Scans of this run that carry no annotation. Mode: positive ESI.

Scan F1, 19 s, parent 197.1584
197.1618   39 / 155.0944   39 / 155.0873   100 / 155.0821   90 / 152.9307   51 / 152.9254   61 /
113.0373   51

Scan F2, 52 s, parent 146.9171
146.9207   55 / 146.9173   100 / 130.0828   4 / 130.0538   4 / 129.0584   4 / 119.0873   4 /
104.9915   4 / 102.9315   7 / 102.9272   11 / 100.1114   4 / 91.0565   4 / 87.9157   4 /
87.9078   4 / 59.9952   4

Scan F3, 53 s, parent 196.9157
196.9173   100 / 155.0853   26 / 155.0817   31 / 155.0730   10 / 152.9286   26 / 123.1219   10

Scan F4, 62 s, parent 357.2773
357.2790   58 / 357.2737   100 / 348.7314   5 / 341.0200   10 / 297.2780   16 / 59.0664   10 /
59.0599   5

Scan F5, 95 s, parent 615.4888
615.4980   100 / 615.4910   100 / 553.8607   26 / 483.9965   26

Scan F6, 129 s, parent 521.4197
521.4252   100 / 521.4187   100 / 521.4122   100 / 519.7392   41 / 503.4130   61 / 503.3369   39 /
184.0703   39 / 105.0726   20

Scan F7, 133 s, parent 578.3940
578.3967   50 / 520.3606   50 / 520.3445   57 / 520.3348   100 / 520.3284   86 / 520.3155   22

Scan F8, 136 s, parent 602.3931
602.3963   100 / 602.3893   53 / 544.3624   31 / 544.3558   48 / 544.3361   90 / 544.3031   14

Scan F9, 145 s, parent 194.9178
194.9164   76 / 151.0964   24 / 150.9228   24 / 149.0575   24 / 147.0444   24 / 136.0479   24 /
135.0543   24 / 135.0412   24 / 133.0863   49 / 89.0629   76 / 89.0602   100 / 89.0575   49 /
71.0564   24

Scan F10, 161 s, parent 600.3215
600.3250   71 / 600.3146   100 / 540.1550   8 / 518.3362   17 / 518.3234   21 / 518.3169   21 /
518.3073   33

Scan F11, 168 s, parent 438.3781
438.3792   100 / 421.3633   25 / 421.3545   60 / 421.3487   35 / 421.3284   10 / 239.1544   15 /
239.1435   20 / 59.0621   5

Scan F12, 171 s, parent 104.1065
104.1090   96 / 104.1061   100 / 72.0869   4 / 62.0671   4 / 62.0593   4 / 62.0549   4 /
62.0504   4 / 60.0906   4 / 60.0830   8 / 59.0731   4 / 58.0740   4

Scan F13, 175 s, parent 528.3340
528.3388   100 / 511.3402   21 / 511.3114   28 / 184.0742   28 / 104.1047   7

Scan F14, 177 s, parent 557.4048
557.4084   71 / 557.3984   100 / 548.9083   11 / 526.2988   11 / 499.3606   47 / 499.3543   59 /
499.3480   47 / 499.3416   41 / 499.3353   64 / 498.3381   11 / 133.0863   11

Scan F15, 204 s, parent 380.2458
380.2514   60 / 380.2404   100 / 363.3210   15 / 363.3156   10 / 339.1984   10 / 321.2202   15 /
321.2126   40 / 321.2050   35 / 321.1898   15 / 250.0811   10 / 102.1304   25

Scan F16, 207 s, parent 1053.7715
1053.7871   60 / 1053.7780   67 / 1053.7642   100 / 992.0752   6 / 991.7148   6 / 979.3929   6 /
939.8245   6 / 932.3288   6 / 931.8456   6 / 929.6990   6 / 888.7429   6 / 871.7617   6 /
674.4926   6 / 134.0871   6 / 89.0641   6

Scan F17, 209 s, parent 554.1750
554.1674   69 / 537.1772   15 / 537.1542   15 / 537.1444   15 / 537.1281   12 / 519.1533   15 /
371.1132   65 / 371.1078   65 / 371.0996   54 / 371.0942   100 / 371.0887   38 / 371.0833   27 /
355.0684   12

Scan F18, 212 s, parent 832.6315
832.6432   57 / 832.6350   87 / 832.6228   100 / 770.8649   4 / 133.0846   2

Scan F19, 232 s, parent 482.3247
482.3288   72 / 482.3195   100 / 465.3890   12 / 465.3677   12 / 341.3093   36 / 341.3040   40 /
341.2988   40 / 341.2910   32

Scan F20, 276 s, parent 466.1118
466.1124   100 / 449.0910   64 / 448.3338   64 / 421.8974   64 / 406.2321   64 / 312.3138   64

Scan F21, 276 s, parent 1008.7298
1008.7448   69 / 1008.7358   60 / 1008.7224   100 / 913.8882   5 / 904.5453   5 / 887.0764   5 /
886.7398   5 / 357.3298   5

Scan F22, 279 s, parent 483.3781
483.3824   67 / 483.3730   100 / 475.3642   13 / 475.3549   8 / 474.8745   21 / 474.8683   17 /
474.8591   17 / 474.8499   13 / 466.3750   8 / 382.2824   8 / 340.2093   8

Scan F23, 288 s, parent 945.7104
945.7245   50 / 945.7115   100 / 942.7722   9 / 915.9773   9 / 892.3563   4 / 886.0955   4 /
885.8726   4 / 885.5068   4 / 884.0485   4 / 883.9266   4 / 883.7964   4 / 883.5234   4 /
873.9031   4 / 858.1366   4 / 145.0310   4

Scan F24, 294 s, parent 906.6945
906.6996   95 / 906.6912   100 / 877.0169   10 / 846.3929   5 / 845.8546   5 / 844.9507   5 /
844.7701   5 / 816.6523   5 / 224.1674   5 / 133.0860   5

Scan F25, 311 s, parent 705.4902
705.4866   100 / 684.5537   45 / 643.8271   11 / 643.5046   11 / 631.5537   11 / 631.3301   11 /
621.6791   11 / 619.7712   11 / 610.0453   11 / 585.8278   11 / 190.0584   11 / 59.0619   11

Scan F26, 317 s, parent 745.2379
745.2410   100 / 745.2294   83 / 59.0632   11 / 59.0578   5

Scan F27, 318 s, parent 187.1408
187.1382   100 / 169.9647   39 / 145.0938   80 / 145.0904   39 / 104.9884   39 / 88.0256   80 /
88.0189   61 / 59.9994   20 / 59.0717   20

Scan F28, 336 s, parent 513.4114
513.4185   82 / 513.4089   100 / 504.8968   11 / 504.8651   11 / 269.2894   5 / 151.0943   5

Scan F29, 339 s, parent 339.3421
339.3469   100 / 339.3391   80 / 322.3177   10 / 59.0651   10 / 59.0608   5

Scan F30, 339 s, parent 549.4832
549.4911   100 / 549.4845   100 / 549.4779   86 / 540.9039   29 / 59.0630   22

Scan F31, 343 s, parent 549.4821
549.4835   100 / 549.4769   80 / 541.4057   20 / 540.9028   40 / 540.8962   33

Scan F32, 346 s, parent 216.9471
199.1720   9 / 175.9796   9 / 158.0197   33 / 158.0126   100 / 158.0091   38 / 157.0302   14 /
69.0705   5

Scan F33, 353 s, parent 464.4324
464.4323   63 / 464.4262   74 / 447.4209   31 / 447.4090   100 / 447.4000   63 / 447.3940   63 /
447.3821   31 / 447.1191   31 / 447.1072   21

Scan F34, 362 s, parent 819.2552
819.6350   8 / 819.6108   8 / 819.5703   3 / 819.5096   8 / 819.4288   3 / 819.2791   33 /
819.2710   50 / 819.2629   36 / 819.2508   100 / 819.2386   66 / 819.2225   30 / 819.2104   11 /
819.1982   11 / 819.1740   11 / 819.0850   5

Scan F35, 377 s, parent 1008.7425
1008.7499   55 / 1008.7409   100 / 1008.7274   66 / 1006.5433   5 / 1005.5798   5 / 986.5661   5 /
311.8409   5

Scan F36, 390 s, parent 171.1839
171.1810   100 / 93.0574   64 / 89.0694   64 / 72.0519   64 / 72.0447   64 / 58.0727   64 /
55.0667   32

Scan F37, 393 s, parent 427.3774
427.3763   100 / 410.3369   5 / 409.2444   5 / 315.2567   20 / 315.2467   10 / 297.2461   15 /
185.1184   40 / 185.1145   30 / 185.1107   20 / 57.0725   5

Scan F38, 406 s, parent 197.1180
155.0874   100 / 155.0769   64 / 137.9082   64 / 113.0316   64

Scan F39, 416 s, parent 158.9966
158.9983   24 / 158.9947   24 / 99.9814   8 / 98.9780   100 / 98.9752   100 / 89.0347   8 /
54.9880   12

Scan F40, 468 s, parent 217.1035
217.1035   100 / 199.1800   10 / 158.0198   16 / 158.0109   53 / 129.1257   10 / 111.1137   10 /
98.9807   10

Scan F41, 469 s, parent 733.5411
733.5467   100 / 733.5352   67 / 675.2927   5 / 674.6576   5 / 672.0032   5 / 671.9007   5 /
185.0798   5 / 142.8898   5

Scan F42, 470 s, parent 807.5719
807.5696   100 / 725.5444   4 / 184.0665   4 / 127.1125   4

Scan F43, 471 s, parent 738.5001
738.5068   100 / 738.4992   95 / 721.4626   10 / 676.9460   10 / 437.8204   5

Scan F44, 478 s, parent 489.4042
489.4080   100 / 445.8507   5 / 445.2662   5 / 431.3405   5 / 431.2818   5 / 431.2378   5 /
429.8482   5 / 429.0957   5 / 402.2547   5 / 384.0491   5 / 360.8610   5 / 59.0653   10 /
59.0610   5

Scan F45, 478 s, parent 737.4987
737.5087   72 / 737.4971   100 / 681.4454   12 / 675.8948   8 / 59.0718   4

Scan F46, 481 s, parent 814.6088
814.6026   95 / 756.5696   71 / 756.5579   100 / 756.5346   82

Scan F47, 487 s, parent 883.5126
883.5198   78 / 838.6063   33 / 838.5858   22 / 780.5532   100 / 780.5413   50

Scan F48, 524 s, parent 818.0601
818.0639   92 / 818.0518   98 / 807.5867   61 / 807.5746   70 / 807.5626   100 / 807.5466   40 /
806.5833   51 / 806.5672   58 / 806.5591   67

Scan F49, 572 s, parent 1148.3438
1148.3573   48 / 1148.3429   100 / 1148.3334   77 / 784.5927   27 / 784.5848   24 / 784.5768   22 /
780.5572   36 / 780.5453   36 / 780.5256   22 / 758.5655   38 / 758.5538   27

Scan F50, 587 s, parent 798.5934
798.5966   87 / 798.5887   100 / 184.0725   5

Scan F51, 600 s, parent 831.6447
831.6512   78 / 831.6430   100 / 773.5922   62 / 773.5804   70 / 773.5726   50

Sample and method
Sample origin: Homo sapiens
Preparation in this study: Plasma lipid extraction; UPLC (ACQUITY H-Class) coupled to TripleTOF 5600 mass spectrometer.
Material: plasma
Data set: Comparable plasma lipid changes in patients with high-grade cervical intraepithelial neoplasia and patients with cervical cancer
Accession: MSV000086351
